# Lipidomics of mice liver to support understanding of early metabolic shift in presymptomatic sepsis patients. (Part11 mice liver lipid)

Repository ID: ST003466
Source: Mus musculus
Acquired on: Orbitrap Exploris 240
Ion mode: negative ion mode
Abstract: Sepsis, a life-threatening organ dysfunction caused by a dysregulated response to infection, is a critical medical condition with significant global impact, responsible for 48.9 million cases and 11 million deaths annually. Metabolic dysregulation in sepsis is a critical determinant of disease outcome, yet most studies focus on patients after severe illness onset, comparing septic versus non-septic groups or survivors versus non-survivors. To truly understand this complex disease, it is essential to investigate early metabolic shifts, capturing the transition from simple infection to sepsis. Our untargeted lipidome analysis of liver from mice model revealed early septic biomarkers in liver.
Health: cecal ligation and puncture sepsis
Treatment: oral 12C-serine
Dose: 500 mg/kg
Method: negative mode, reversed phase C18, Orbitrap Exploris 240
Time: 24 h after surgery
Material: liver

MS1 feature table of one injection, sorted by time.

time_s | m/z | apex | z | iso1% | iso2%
162 | 200.859 | 6.5e4 | - | - | -
162 | 568.158 | 6.1e4 | - | - | -
165 | 223.839 | 6.1e4 | - | - | -
166 | 205.840 | 2.4e5 | - | - | -
166 | 228.846 | 7.0e4 | - | - | -
166 | 220.814 | 5.2e4 | - | - | -
166 | 352.854 | 5.2e4 | - | - | -
166 | 261.892 | 6.6e4 | - | - | -
167 | 419.180 | 1.6e5 | 1 | 22 | -
168 | 221.842 | 2.7e5 | - | - | -
168 | 204.974 | 1.6e5 | - | - | -
168 | 255.822 | 1.2e5 | - | - | -
168 | 252.997 | 1.2e5 | - | - | -
168 | 257.819 | 1.2e5 | - | - | -
170 | 207.837 | 2.7e5 | - | - | -
170 | 215.868 | 2.1e5 | - | - | -
170 | 249.978 | 1.5e5 | - | - | -
170 | 200.859 | 1.5e5 | - | - | -
170 | 225.897 | 1.2e5 | - | - | -
170 | 229.920 | 1.2e5 | - | - | -
170 | 254.957 | 1.2e5 | - | - | -
170 | 239.949 | 9.6e4 | - | - | -
170 | 209.834 | 9.3e4 | - | - | -
170 | 231.917 | 6.9e4 | - | - | -
172 | 222.985 | 5.0e4 | - | - | -
173 | 234.761 | 7.4e4 | - | - | -
174 | 313.054 | 6.4e4 | - | - | -
174 | 211.949 | 5.5e4 | - | - | -
175 | 744.047 | 2.7e5 | 1 | 61 | 70
175 | 313.078 | 2.1e5 | 1 | 17 | 16
175 | 754.076 | 8.2e4 | 1 | 69 | -
175 | 793.109 | 7.2e4 | 1 | 67 | -
175 | 757.025 | 7.1e4 | - | - | -
175 | 771.993 | 6.4e4 | 1 | 70 | -
175 | 769.129 | 7.5e4 | - | - | -
175 | 655.159 | 6.9e4 | - | - | -
175 | 775.104 | 5.6e4 | 1 | 66 | -
176 | 232.764 | 1.0e5 | - | - | -
176 | 306.937 | 8.7e4 | - | - | -
176 | 342.051 | 5.1e4 | - | - | -
176 | 230.766 | 5.9e4 | - | - | -
179 | 518.143 | 2.5e5 | 1 | 22 | 84
179 | 502.223 | 1.3e5 | 1 | 31 | -
179 | 505.172 | 1.3e5 | 1 | 25 | 38
179 | 517.277 | 8.6e4 | - | - | -
179 | 486.159 | 7.8e4 | - | - | -
179 | 522.137 | 7.0e4 | - | - | -
179 | 225.798 | 5.6e4 | - | - | -
180 | 445.275 | 2.4e5 | 1 | 25 | -
180 | 523.252 | 8.4e4 | - | - | -
180 | 541.257 | 6.7e4 | - | - | -
180 | 480.170 | 5.1e4 | - | - | -
180 | 393.278 | 6.4e4 | - | - | -
180 | 457.298 | 5.7e4 | - | - | -
181 | 417.207 | 1.6e5 | 1 | 28 | -
181 | 426.103 | 1.2e5 | - | - | -
181 | 594.396 | 1.0e5 | - | - | -
181 | 476.086 | 9.9e4 | - | - | -
181 | 397.138 | 8.9e4 | 1 | 31 | -
181 | 420.068 | 8.9e4 | 1 | 23 | -
181 | 255.233 | 8.1e4 | - | - | -
181 | 677.424 | 6.4e4 | - | - | -
181 | 417.118 | 5.8e4 | - | - | -
181 | 713.094 | 5.5e4 | - | - | -
181 | 515.148 | 5.0e4 | - | - | -
182 | 374.132 | 2.3e5 | 1 | 29 | 37
182 | 509.236 | 9.0e4 | - | - | -
182 | 428.100 | 7.3e4 | - | - | -
182 | 389.212 | 7.1e4 | - | - | -
182 | 703.476 | 7.0e4 | 1 | 49 | -
182 | 478.083 | 5.9e4 | - | - | -
182 | 400.156 | 5.8e4 | - | - | -
182 | 583.137 | 5.7e4 | - | - | -
182 | 651.123 | 5.4e4 | - | - | -
182 | 430.859 | 6.6e4 | - | - | -
184 | 212.911 | 5.9e4 | - | - | -
184 | 219.892 | 5.7e4 | - | - | -
184 | 502.137 | 9.0e4 | - | - | -
184 | 261.892 | 5.7e4 | - | - | -
185 | 504.135 | 5.6e4 | - | - | -
186 | 465.247 | 7.2e4 | - | - | -
186 | 519.146 | 1.9e5 | - | - | -
186 | 505.172 | 1.7e5 | - | - | -
186 | 545.272 | 1.6e5 | - | - | -
186 | 480.170 | 7.3e4 | - | - | -
187 | 446.845 | 9.7e4 | - | - | -
188 | 248.900 | 2.5e5 | - | - | -
188 | 310.931 | 2.4e5 | - | - | -
188 | 700.168 | 1.6e5 | 1 | 33 | -
188 | 377.273 | 1.4e5 | 1 | 33 | -
188 | 772.454 | 1.3e5 | - | - | -
188 | 529.184 | 8.4e4 | - | - | -
188 | 644.850 | 7.3e4 | - | - | -
188 | 319.889 | 6.7e4 | - | - | -
188 | 514.832 | 6.6e4 | - | - | -
188 | 508.282 | 6.0e4 | - | - | -
188 | 508.816 | 5.3e4 | - | - | -
188 | 603.228 | 2.2e5 | 1 | 36 | -
188 | 291.200 | 2.0e5 | - | - | -
188 | 739.567 | 2.0e5 | 1 | 48 | -
